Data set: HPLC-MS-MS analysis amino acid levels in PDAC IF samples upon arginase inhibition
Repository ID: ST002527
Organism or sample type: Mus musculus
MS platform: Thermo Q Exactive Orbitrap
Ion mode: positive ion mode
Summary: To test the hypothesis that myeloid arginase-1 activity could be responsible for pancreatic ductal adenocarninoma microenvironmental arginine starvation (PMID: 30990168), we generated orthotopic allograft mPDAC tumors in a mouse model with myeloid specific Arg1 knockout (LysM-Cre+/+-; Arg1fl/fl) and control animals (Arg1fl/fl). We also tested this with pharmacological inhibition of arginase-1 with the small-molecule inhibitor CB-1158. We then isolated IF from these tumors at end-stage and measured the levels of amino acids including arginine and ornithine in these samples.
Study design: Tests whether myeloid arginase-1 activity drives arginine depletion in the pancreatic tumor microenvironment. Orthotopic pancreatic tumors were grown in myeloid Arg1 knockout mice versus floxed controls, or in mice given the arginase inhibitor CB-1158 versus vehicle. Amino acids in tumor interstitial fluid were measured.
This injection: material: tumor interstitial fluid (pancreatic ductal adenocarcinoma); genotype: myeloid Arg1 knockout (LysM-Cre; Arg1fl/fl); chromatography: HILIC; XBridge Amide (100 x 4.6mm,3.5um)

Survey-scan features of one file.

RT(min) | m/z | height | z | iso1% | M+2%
8.14 | 388.081 | 4.0e5 | - | - | -
8.14 | 404.055 | 2.3e5 | - | - | -
8.14 | 104.120 | 2.2e5 | - | - | -
8.14 | 163.111 | 1.6e5 | - | - | -
8.14 | 394.094 | 1.3e5 | - | - | -
8.14 | 263.067 | 1.3e5 | - | - | -
8.14 | 142.086 | 1.2e5 | - | - | -
8.14 | 116.655 | 1.1e5 | - | - | -
8.14 | 69.045 | 1.0e5 | - | - | -
8.14 | 115.490 | 1.0e5 | - | - | -
8.14 | 94.053 | 7.9e4 | - | - | -
8.14 | 104.122 | 7.4e4 | - | - | -
8.14 | 211.012 | 6.7e4 | - | - | -
8.14 | 459.096 | 6.2e4 | - | - | -
8.14 | 410.067 | 6.2e4 | - | - | -
8.14 | 178.006 | 5.6e4 | - | - | -
8.17 | 176.008 | 7.5e5 | - | - | -
8.17 | 160.034 | 5.6e5 | - | - | -
8.17 | 285.013 | 2.7e5 | - | - | -
8.17 | 182.022 | 2.7e5 | - | - | -
8.17 | 362.120 | 2.2e5 | - | - | -
8.17 | 231.133 | 2.1e5 | - | - | -
8.17 | 255.065 | 1.8e5 | - | - | -
8.17 | 166.048 | 1.8e5 | - | - | -
8.17 | 127.050 | 1.5e5 | - | - | -
8.17 | 84.081 | 1.2e5 | - | - | -
8.17 | 274.092 | 1.1e5 | - | - | -
8.17 | 214.038 | 1.0e5 | - | - | -
8.17 | 173.021 | 9.4e4 | - | - | -
8.19 | 355.110 | 5.3e5 | - | - | -
8.19 | 116.060 | 2.8e5 | - | - | -
8.19 | 269.039 | 2.8e5 | - | - | -
8.19 | 191.982 | 2.4e5 | - | - | -
8.19 | 230.186 | 1.6e5 | - | - | -
8.19 | 297.144 | 1.4e5 | - | - | -
8.19 | 457.020 | 7.0e4 | - | - | -
8.19 | 318.190 | 4.2e4 | - | - | -
8.22 | 377.092 | 2.1e5 | - | - | -
8.22 | 204.134 | 1.5e5 | - | - | -
8.22 | 262.081 | 1.0e5 | - | - | -
8.22 | 127.086 | 9.0e4 | - | - | -
8.22 | 393.065 | 8.6e4 | - | - | -
8.22 | 274.059 | 7.5e4 | - | - | -
8.22 | 353.987 | 5.6e4 | - | - | -
8.22 | 419.064 | 5.2e4 | - | - | -
8.22 | 228.232 | 4.8e4 | - | - | -
8.22 | 404.206 | 4.6e4 | - | - | -
8.22 | 82.026 | 4.3e4 | - | - | -
8.22 | 186.112 | 4.3e4 | - | - | -
8.24 | 206.048 | 2.8e5 | - | - | -
8.24 | 205.068 | 2.2e5 | - | - | -
8.24 | 224.125 | 1.8e5 | - | - | -
8.24 | 103.613 | 1.6e5 | - | - | -
8.24 | 104.603 | 1.4e5 | - | - | -
8.24 | 415.047 | 8.2e4 | - | - | -
8.24 | 246.107 | 6.6e4 | - | - | -
8.24 | 150.112 | 4.2e4 | - | - | -
8.24 | 105.066 | 4.1e4 | - | - | -
8.26 | 104.112 | 5.4e5 | - | - | -
8.26 | 459.183 | 3.7e5 | 1 | 22 | -
8.26 | 127.032 | 3.0e5 | - | - | -
8.26 | 497.139 | 2.7e5 | - | - | -
8.26 | 481.165 | 2.5e5 | - | - | -
8.26 | 288.148 | 2.0e5 | - | - | -
8.26 | 196.097 | 1.3e5 | - | - | -
8.26 | 290.033 | 9.7e4 | - | - | -
8.26 | 259.092 | 9.4e4 | - | - | -
8.26 | 224.061 | 8.9e4 | - | - | -
8.26 | 277.089 | 7.2e4 | - | - | -
8.26 | 219.122 | 5.7e4 | - | - | -
8.26 | 244.947 | 4.1e4 | - | - | -
8.29 | 231.093 | 2.5e5 | - | - | -
8.29 | 219.026 | 1.4e5 | - | - | -
8.29 | 279.047 | 1.3e5 | - | - | -
8.29 | 227.113 | 1.2e5 | - | - | -
8.29 | 293.063 | 9.9e4 | - | - | -
8.29 | 207.099 | 8.2e4 | - | - | -
8.29 | 318.059 | 6.1e4 | - | - | -
8.29 | 128.107 | 4.9e4 | - | - | -
8.29 | 169.097 | 4.8e4 | - | - | -
8.29 | 180.102 | 4.4e4 | - | - | -
8.29 | 339.059 | 4.0e4 | - | - | -
8.29 | 242.115 | 3.9e4 | - | - | -
8.29 | 212.999 | 3.7e4 | - | - | -
8.29 | 174.112 | 3.0e4 | - | - | -
8.31 | 227.079 | 2.9e5 | - | - | -
8.31 | 138.055 | 2.9e5 | - | - | -
8.31 | 156.042 | 2.1e5 | - | - | -
8.31 | 140.068 | 1.9e5 | - | - | -
8.31 | 247.140 | 1.7e5 | - | - | -
8.31 | 211.105 | 1.6e5 | - | - | -
8.31 | 198.097 | 1.5e5 | - | - | -
8.31 | 203.052 | 1.4e5 | - | - | -
8.31 | 252.144 | 1.2e5 | - | - | -
8.31 | 263.074 | 1.1e5 | - | - | -
8.31 | 218.138 | 1.1e5 | - | - | -
8.31 | 120.090 | 5.9e4 | - | - | -
8.31 | 320.064 | 4.8e4 | - | - | -
8.31 | 157.061 | 4.8e4 | - | - | -
8.31 | 210.132 | 4.6e4 | - | - | -
8.31 | 338.013 | 4.3e4 | - | - | -
8.31 | 203.102 | 4.0e4 | - | - | -
8.31 | 146.117 | 2.9e4 | - | - | -
8.33 | 189.123 | 5.9e5 | 1 | 10 | -
8.33 | 141.048 | 1.3e5 | - | - | -
8.33 | 279.038 | 9.7e4 | - | - | -
8.33 | 116.107 | 6.5e4 | - | - | -
8.33 | 241.008 | 5.7e4 | - | - | -
8.33 | 163.071 | 4.5e4 | - | - | -
8.33 | 150.077 | 4.3e4 | - | - | -
8.33 | 302.905 | 4.2e4 | - | - | -
8.33 | 244.191 | 3.6e4 | - | - | -
8.36 | 317.055 | 5.8e5 | - | - | -
8.36 | 160.097 | 5.6e5 | - | - | -
8.36 | 215.223 | 4.7e5 | 1 | 14 | -
8.36 | 158.165 | 3.5e5 | - | - | -
8.36 | 203.139 | 3.3e5 | - | - | -
8.36 | 176.128 | 2.2e5 | - | - | -
8.36 | 215.139 | 1.9e5 | - | - | -
8.36 | 180.090 | 1.1e5 | - | - | -
8.36 | 110.060 | 9.5e4 | - | - | -
8.36 | 180.086 | 9.5e4 | - | - | -
8.36 | 262.201 | 8.3e4 | - | - | -
8.36 | 351.108 | 8.1e4 | - | - | -
8.36 | 346.331 | 7.9e4 | - | - | -
8.36 | 245.106 | 6.6e4 | - | - | -
8.36 | 216.207 | 5.9e4 | - | - | -
8.36 | 355.011 | 5.3e4 | - | - | -
8.36 | 301.029 | 5.0e4 | - | - | -
8.36 | 111.055 | 4.7e4 | - | - | -
8.36 | 261.130 | 4.7e4 | - | - | -
8.36 | 375.098 | 4.6e4 | - | - | -
8.36 | 120.069 | 4.1e4 | - | - | -
8.36 | 223.273 | 3.5e4 | - | - | -
8.36 | 256.982 | 3.4e4 | - | - | -
8.36 | 190.107 | 3.3e4 | - | - | -
8.36 | 180.978 | 3.1e4 | - | - | -
8.38 | 60.056 | 7.5e5 | - | - | -
8.38 | 177.134 | 4.3e5 | - | - | -
8.38 | 194.117 | 3.6e5 | - | - | -
8.38 | 124.087 | 3.2e5 | - | - | -
8.38 | 334.082 | 2.2e5 | - | - | -
8.38 | 247.129 | 2.2e5 | - | - | -
8.38 | 143.081 | 2.0e5 | - | - | -
8.38 | 106.086 | 1.7e5 | - | - | -
8.38 | 129.138 | 1.5e5 | - | - | -
8.38 | 120.102 | 1.4e5 | - | - | -
8.38 | 248.169 | 1.3e5 | - | - | -
8.38 | 246.206 | 1.2e5 | - | - | -
8.38 | 292.102 | 1.1e5 | - | - | -
8.38 | 311.124 | 9.8e4 | - | - | -
8.38 | 227.139 | 9.5e4 | - | - | -
8.38 | 122.964 | 7.4e4 | - | - | -
8.38 | 237.979 | 7.3e4 | - | - | -
8.38 | 270.982 | 6.2e4 | - | - | -
8.38 | 406.181 | 4.8e4 | - | - | -
8.38 | 178.040 | 4.3e4 | - | - | -
8.38 | 469.096 | 3.9e4 | - | - | -
8.41 | 101.071 | 5.7e5 | - | - | -
8.41 | 131.118 | 4.8e5 | - | - | -
8.41 | 94.062 | 4.7e5 | - | - | -
8.41 | 213.063 | 4.6e5 | - | - | -
8.41 | 267.134 | 4.4e5 | - | - | -
8.41 | 162.076 | 3.5e5 | - | - | -
8.41 | 112.896 | 3.2e5 | - | - | -
8.41 | 96.922 | 3.2e5 | - | - | -
8.41 | 332.094 | 2.2e5 | - | - | -
8.41 | 148.043 | 2.2e5 | - | - | -
8.41 | 348.068 | 2.1e5 | - | - | -
8.41 | 146.019 | 2.1e5 | - | - | -
8.41 | 164.128 | 1.9e5 | - | - | -
8.41 | 202.969 | 1.7e5 | - | - | -
8.41 | 138.938 | 1.6e5 | - | - | -
8.41 | 245.186 | 1.6e5 | - | - | -
8.41 | 161.092 | 1.3e5 | - | - | -
8.41 | 218.943 | 1.3e5 | - | - | -
8.41 | 150.977 | 1.3e5 | - | - | -
8.41 | 431.140 | 1.2e5 | - | - | -
8.41 | 94.930 | 1.2e5 | - | - | -
8.41 | 135.003 | 1.1e5 | - | - | -
8.41 | 98.919 | 1.1e5 | - | - | -
8.41 | 217.118 | 1.1e5 | - | - | -
8.41 | 118.090 | 9.3e4 | - | - | -
8.41 | 114.893 | 8.0e4 | - | - | -
8.41 | 97.076 | 7.9e4 | - | - | -
8.41 | 370.050 | 7.7e4 | - | - | -
8.41 | 288.074 | 7.0e4 | - | - | -
8.41 | 144.927 | 6.2e4 | - | - | -
8.41 | 252.972 | 5.4e4 | - | - | -
8.41 | 82.945 | 5.4e4 | - | - | -
8.41 | 339.037 | 4.9e4 | - | - | -
8.41 | 320.091 | 4.3e4 | - | - | -
8.43 | 257.003 | 4.9e5 | - | - | -
8.43 | 178.971 | 2.7e5 | - | - | -
8.43 | 197.089 | 2.6e5 | - | - | -
8.43 | 78.956 | 1.4e5 | - | - | -
8.43 | 194.945 | 1.4e5 | - | - | -
8.43 | 186.995 | 1.1e5 | - | - | -
8.45 | 241.029 | 3.1e5 | - | - | -
8.45 | 272.977 | 2.5e5 | - | - | -
